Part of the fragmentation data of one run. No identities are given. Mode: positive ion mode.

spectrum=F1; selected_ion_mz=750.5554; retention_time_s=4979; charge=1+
# M/Z,height
364.2638,34
365.2977,31
390.3184,100
609.6143,73
652.5629,33
665.2130,44
690.5364,28
707.5659,34
713.9749,21
732.4666,72

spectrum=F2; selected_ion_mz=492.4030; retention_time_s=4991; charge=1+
# M/Z,height
270.2541,5
407.2344,6
429.2132,4
432.2610,9
433.2417,4
447.2584,100
448.0128,6
450.4251,5
474.4024,28
475.4404,6

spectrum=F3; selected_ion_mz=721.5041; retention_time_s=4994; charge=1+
# M/Z,height
184.1370,26
580.7158,46
606.7126,32
623.5579,57
660.9785,63
661.6351,89
663.5179,23
677.2297,21
702.8533,38
703.6809,100

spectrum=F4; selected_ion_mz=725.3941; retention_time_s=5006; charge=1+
# M/Z,height
351.3740,21
364.3211,6
365.3418,6
605.6483,9
626.6997,10
627.6110,100
665.4702,6
681.8099,11
707.3904,22
708.3524,14

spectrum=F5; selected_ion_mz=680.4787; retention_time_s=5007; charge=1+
# M/Z,height
436.3567,11
491.3846,13
598.2692,12
608.3361,15
620.3023,35
622.4509,13
624.3730,38
636.3553,11
662.4646,100
663.4818,34

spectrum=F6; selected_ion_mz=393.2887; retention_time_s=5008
# M/Z,height
151.1273,12
279.2932,25
282.6939,17
307.9577,20
311.1301,25
333.1553,78
335.1431,27
347.3006,33
366.1032,12
375.2359,100

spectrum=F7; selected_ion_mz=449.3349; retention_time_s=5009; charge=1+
# M/Z,height
98.1282,43
109.1014,62
149.0233,100
150.0257,77
155.8971,83
224.9758,80
240.8103,50
284.2617,50
394.0751,54

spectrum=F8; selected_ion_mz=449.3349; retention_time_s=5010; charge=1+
# M/Z,height
141.1254,20
290.2122,25
291.2299,30
309.2945,23
364.2868,18
389.2998,39
391.3426,15
413.3936,19
431.4708,100
432.3728,40

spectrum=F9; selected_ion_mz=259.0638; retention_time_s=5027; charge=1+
# M/Z,height
145.0054,51
149.1472,37
185.0828,30
199.1616,49
202.2369,30
213.0656,43
216.9106,100
231.2049,60
241.1524,95
242.1169,56

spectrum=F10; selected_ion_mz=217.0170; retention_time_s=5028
# M/Z,height
111.0569,12
133.0996,24
137.1001,11
147.0628,11
155.0865,59
157.1215,100
161.1057,13
171.1456,23
173.1856,31
199.2300,75

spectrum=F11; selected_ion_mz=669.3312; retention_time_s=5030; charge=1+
# M/Z,height
283.3251,22
295.2773,93
311.2848,63
413.2597,17
570.5897,22
587.0315,17
609.2918,58
610.9388,35
651.2577,64
652.2635,100

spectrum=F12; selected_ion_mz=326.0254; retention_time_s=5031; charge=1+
# M/Z,height
153.0696,3
222.9929,2
223.9775,9
224.9781,68
233.0358,5
251.0461,2
266.0049,39
266.9888,100

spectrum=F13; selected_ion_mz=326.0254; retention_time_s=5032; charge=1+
# M/Z,height
194.1370,6
233.1546,7
266.0168,100
267.0297,58
268.0697,11
284.3210,6
298.3331,7
307.2760,20
308.1969,32
309.1598,12

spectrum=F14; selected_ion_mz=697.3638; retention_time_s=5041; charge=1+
# M/Z,height
311.2192,21
323.3210,26
340.0466,7
577.5562,7
599.5277,100
637.4387,7
639.2418,5
678.6388,4
679.4587,8
680.4423,26

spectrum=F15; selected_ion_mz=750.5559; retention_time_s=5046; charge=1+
# M/Z,height
364.2086,42
365.2674,32
390.2166,100
609.5894,68
652.5795,34
665.4458,26
690.1653,31
707.4108,32
732.4954,62
733.3031,25

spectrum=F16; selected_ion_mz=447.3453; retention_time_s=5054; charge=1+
# M/Z,height
85.0998,6
141.1244,50
149.0615,9
288.0476,6
289.1362,100
307.1317,26
387.2657,4
401.3072,4
429.3879,22
430.4451,7

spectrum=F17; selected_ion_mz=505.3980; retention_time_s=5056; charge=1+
# M/Z,height
345.1903,10
417.2698,19
423.2607,10
431.2987,9
445.2914,31
447.3319,10
459.5168,11
487.3564,100
488.3703,22
496.6767,17

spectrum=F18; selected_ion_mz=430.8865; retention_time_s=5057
# M/Z,height
208.8940,12
210.9029,5
311.3044,5
318.9324,44
320.8984,100
413.3965,3

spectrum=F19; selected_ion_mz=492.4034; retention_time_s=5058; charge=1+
# M/Z,height
270.2040,5
407.2914,3
411.2553,4
432.2326,6
434.2610,3
446.7722,4
447.4420,100
456.4759,3
474.4067,18
475.3914,11

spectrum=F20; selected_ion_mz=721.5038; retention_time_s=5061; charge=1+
# M/Z,height
183.9749,9
591.5389,8
623.6387,13
639.4724,8
661.4169,24
685.6855,7
702.9027,9
703.6287,28
704.5623,20
721.4956,100

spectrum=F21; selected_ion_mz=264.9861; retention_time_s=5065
# M/Z,height
85.0983,6
123.1651,7
135.0483,6
137.0855,8
141.0571,6
149.1512,7
151.0849,10
223.0876,5
246.1600,7
247.2800,100

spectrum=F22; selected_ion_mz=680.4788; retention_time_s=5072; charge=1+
# M/Z,height
595.2438,31
598.2245,18
606.4764,11
620.3876,32
622.2349,19
624.4274,39
635.6008,11
644.5192,11
662.4668,100
663.5214,69

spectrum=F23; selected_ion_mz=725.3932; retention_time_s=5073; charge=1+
# M/Z,height
340.0014,8
351.3281,24
365.2469,9
605.6072,11
627.5510,100
666.4911,7
681.5464,18
706.6217,10
707.8322,24
708.5308,16

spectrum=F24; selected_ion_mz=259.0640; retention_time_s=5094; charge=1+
# M/Z,height
157.0347,26
177.0838,22
185.0575,29
199.1650,27
202.0829,14
213.0517,48
217.1716,36
240.2282,23
241.1908,100
242.1228,34

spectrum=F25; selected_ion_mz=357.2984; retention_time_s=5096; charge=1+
# M/Z,height
114.9051,20
209.0742,19
225.1467,32
245.2453,61
265.2786,15
269.0151,24
275.2840,24
309.2545,18
321.1555,20
339.2219,100

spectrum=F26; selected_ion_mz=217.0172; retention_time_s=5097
# M/Z,height
121.0324,16
135.0205,8
143.0962,10
145.0531,16
147.0765,11
155.0532,100
156.1379,8
157.1138,76
173.1367,50
199.0194,82

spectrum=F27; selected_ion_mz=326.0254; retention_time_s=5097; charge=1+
# M/Z,height
223.9775,5
224.9781,32
266.0049,41
266.9888,100

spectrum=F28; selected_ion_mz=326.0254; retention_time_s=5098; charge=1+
# M/Z,height
237.1760,6
241.0642,5
265.9923,100
267.0477,55
281.2932,6
284.1968,8
298.2435,6
307.1987,11
308.2589,37
309.2068,13

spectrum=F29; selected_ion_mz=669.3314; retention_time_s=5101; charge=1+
# M/Z,height
283.1853,78
295.2900,93
311.2055,80
312.2708,25
571.5990,23
609.3516,51
611.0015,29
650.6882,29
651.5555,74
652.3127,100

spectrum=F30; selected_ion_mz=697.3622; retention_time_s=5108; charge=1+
# M/Z,height
305.2960,5
311.2658,16
323.2927,32
577.4633,5
599.5609,100
637.2871,11
639.1807,7
678.8104,9
679.6528,13
680.3966,27

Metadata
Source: Mus musculus
Mass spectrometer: LTQ Orbitrap Velos
Study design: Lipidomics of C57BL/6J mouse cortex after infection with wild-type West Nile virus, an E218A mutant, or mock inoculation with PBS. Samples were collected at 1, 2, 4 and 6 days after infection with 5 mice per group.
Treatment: mock (PBS)
Time: 4 days
Strain: C57BL/6J
Extract: MPLEx chloroform/methanol, lipid phase
Method: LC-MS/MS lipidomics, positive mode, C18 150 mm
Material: brain cortex
Title: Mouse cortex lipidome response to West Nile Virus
